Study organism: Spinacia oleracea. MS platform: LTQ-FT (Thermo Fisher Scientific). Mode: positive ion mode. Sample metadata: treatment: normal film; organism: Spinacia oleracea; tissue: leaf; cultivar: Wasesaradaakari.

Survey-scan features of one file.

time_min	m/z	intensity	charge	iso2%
25.21	523.082	6.1e4	1	-
25.40	649.235	3.5e4	-	-
25.63	679.299	1.3e5	1	-
25.71	540.948	3.4e4	-	-
25.77	523.146	4.9e4	1	-
25.85	507.114	7.3e5	1	2
25.85	1013.223	4.9e4	1	-
25.90	235.181	1.5e5	1	-
25.96	268.562	1.3e5	-	-
25.99	179.044	9.9e4	-	-
25.99	614.272	4.4e4	-	-
25.99	691.055	4.2e4	-	-
26.02	537.124	4.8e6	1	2
26.02	1073.242	1.4e6	1	18
26.02	536.619	6.0e4	1	-
26.02	268.565	5.6e4	-	-
26.02	789.768	3.4e4	-	-
26.02	552.845	3.3e4	-	-
26.05	1145.403	5.6e4	1	26
26.08	235.181	1.6e5	-	-
26.13	572.265	1.1e5	1	-
26.16	677.283	3.8e4	1	-
26.54	1397.626	4.2e4	1	38
26.61	377.217	4.2e4	-	-
26.61	765.299	3.9e4	-	-
26.64	1119.730	3.8e4	1	-
26.76	540.613	6.0e4	-	-
26.76	609.146	3.3e4	1	-
26.83	811.920	3.7e4	1	-
26.86	1118.727	5.3e4	-	-
27.01	1265.583	1.8e5	1	27
27.01	1282.610	4.0e4	1	22
27.34	1367.616	4.4e5	1	30
27.34	1089.514	9.1e4	1	25
27.34	1368.119	8.5e4	1	-
27.34	1384.642	5.5e4	1	53
27.34	503.338	4.2e4	1	-
27.34	812.416	4.2e4	1	-
27.34	1385.624	4.1e4	1	34
27.45	932.640	6.0e4	-	-
27.45	932.784	5.5e4	-	-
27.48	235.181	1.7e5	-	-
27.48	679.370	7.6e4	1	-
27.48	825.429	5.2e4	1	-
27.52	1235.574	2.6e5	1	22
27.52	1103.530	5.4e4	1	23
27.52	1252.600	5.4e4	1	40
27.52	932.354	5.4e4	-	-
27.52	957.472	4.7e4	1	-
27.52	932.926	3.6e4	-	-
27.52	1087.578	3.6e4	3	-
27.52	1253.577	3.5e4	1	22
27.55	932.497	7.6e4	-	-
27.55	932.211	3.3e4	1	-
27.66	521.093	4.1e6	1	2
27.66	173.700	8.5e4	3	-
27.66	260.550	4.7e4	2	-
27.69	1041.181	6.6e5	1	19
27.69	521.082	1.4e5	1	-
27.69	691.035	4.4e4	-	-
27.69	614.257	3.8e4	-	-
27.69	552.833	3.6e4	-	-
27.72	1041.131	4.3e4	1	15
27.72	691.028	3.8e4	-	-
27.74	235.181	1.5e5	-	-
27.74	789.756	3.4e4	-	-
27.92	235.181	1.6e5	1	-
27.92	679.370	4.5e4	1	-
27.92	1103.530	4.3e4	1	-
27.95	1235.573	4.7e5	1	23
27.95	1252.600	5.7e4	1	18
28.02	616.291	4.0e4	1	-
28.14	679.370	3.4e4	1	-
28.17	1103.530	9.4e4	1	18
28.51	505.098	6.5e5	1	3
28.51	1009.191	6.2e4	1	-
28.54	1039.202	9.7e4	1	17
28.59	235.181	1.4e5	-	-
28.62	535.108	2.3e6	1	2
28.62	1069.211	4.3e5	1	18
28.62	267.554	8.2e4	-	-
28.62	1143.386	3.5e4	1	33
28.68	593.115	4.3e4	1	-
28.99	969.351	9.6e4	-	-
29.02	969.151	7.6e4	1	-
29.02	807.625	5.6e4	-	-
29.02	969.952	4.8e4	-	-
29.06	807.960	2.1e5	3	-
29.06	1409.627	1.6e5	1	29
29.06	600.296	4.9e4	-	-
29.09	807.793	1.6e5	3	-
29.09	969.552	9.0e4	-	-
29.12	969.752	7.3e4	-	-
29.21	844.143	1.0e5	3	-
29.21	1012.970	5.2e4	1	-
29.21	1013.573	3.3e4	-	-
29.24	844.309	1.5e5	3	-
29.24	1013.172	5.2e4	-	-
29.24	1013.373	4.8e4	-	-
29.24	1012.770	4.5e4	1	-
29.24	843.975	4.5e4	-	-
29.61	607.131	3.7e4	1	6
29.65	810.917	2.5e5	-	-
29.74	811.419	1.1e5	-	-
29.95	810.416	2.8e5	-	-
29.95	669.146	1.9e5	1	8
30.10	1044.966	4.1e4	1	-
30.13	1045.167	3.9e4	-	-
30.13	1045.368	3.5e4	-	-
30.26	699.157	4.5e5	1	8
30.31	235.181	1.6e5	1	-
30.53	347.076	3.6e4	1	-
30.56	669.146	3.5e4	1	-
30.74	811.920	3.9e4	-	-
30.77	235.181	1.4e5	-	-
30.89	683.162	5.8e4	1	-
31.23	713.173	1.8e5	1	8
31.26	235.181	1.4e5	-	-
31.29	992.957	1.9e5	1	-
31.29	793.387	6.4e4	1	-
31.29	828.424	3.8e4	1	-
31.32	993.158	1.8e5	1	-
31.32	993.358	1.5e5	-	-
31.32	992.757	1.4e5	1	-
31.32	993.559	1.1e5	-	-
31.35	992.556	4.9e4	-	-
31.47	811.920	3.9e4	-	-
31.56	683.162	7.0e4	1	-
32.03	235.181	1.5e5	1	-
32.06	609.282	4.0e5	-	-
32.12	1004.075	1.6e5	2	-
32.12	1003.824	7.5e4	-	-
32.12	803.461	3.5e4	-	-
32.16	1004.325	2.2e5	1	-
32.16	1004.827	1.0e5	-	-
32.19	803.661	4.5e4	-	-
32.32	610.285	1.4e5	-	-
32.48	667.131	1.1e5	1	8
32.63	540.948	5.9e4	1	-
32.63	522.356	4.5e4	1	-
32.82	697.141	2.9e5	1	8
33.10	649.344	4.8e5	1	4
33.10	666.371	1.6e5	1	6
33.10	631.334	8.3e4	1	-
33.10	487.291	3.6e4	1	-
33.32	235.181	1.3e5	1	-
33.47	235.181	1.5e5	-	-
33.54	235.181	1.3e5	-	-
33.72	649.344	5.9e5	1	6
33.72	666.371	1.7e5	1	5
33.72	487.291	3.8e4	1	-
33.85	651.136	4.2e4	1	-
33.88	235.181	1.5e5	1	-
33.91	711.157	8.1e4	1	8
34.29	681.146	1.2e5	1	7
34.35	1276.924	5.1e4	1	-
34.39	1277.426	3.4e4	-	-
34.73	825.392	6.6e4	1	-
35.44	235.181	1.5e5	1	-
35.88	235.181	1.3e5	1	3
36.05	1092.320	1.6e5	1	-
36.05	1092.070	1.1e5	2	-
36.05	1092.821	1.0e5	1	-
36.05	1091.819	5.4e4	-	-
36.05	1455.423	3.9e4	3	-
36.15	485.288	3.7e4	1	-
36.35	677.375	1.8e6	1	6
36.35	694.402	3.7e5	1	6
36.35	659.366	3.1e5	1	5
36.35	235.181	1.6e5	1	-
36.35	1353.747	1.5e5	1	26
36.35	515.322	1.2e5	1	-
36.35	497.312	1.2e5	1	-
36.35	1118.727	8.0e4	1	24
36.35	353.269	6.2e4	1	-
36.35	338.687	5.8e4	2	-
36.35	1370.774	5.7e4	1	40
36.35	1285.653	4.7e4	1	36
36.35	1335.737	3.7e4	1	-
36.41	235.181	1.7e5	1	-
36.41	377.042	4.1e4	-	-
36.45	809.397	1.6e5	-	-
36.45	1232.361	7.3e4	3	-
36.52	823.377	1.4e5	1	11
36.55	235.181	1.5e5	-	-
36.69	762.212	4.0e4	1	80
36.91	487.291	1.3e5	1	-
36.91	469.280	1.1e5	1	-
36.91	504.318	6.0e4	1	-
36.98	254.089	8.5e4	-	-
36.98	235.180	7.8e4	-	-
36.98	353.269	6.1e4	1	-
36.98	691.072	3.5e4	-	-
37.01	253.086	1.1e6	1	2
37.01	694.402	3.9e5	1	7
37.01	338.687	4.9e4	2	-
37.01	614.298	4.4e4	-	-
37.04	677.375	1.6e6	1	7
37.04	515.322	2.4e5	1	-
37.04	1353.747	2.1e5	1	30
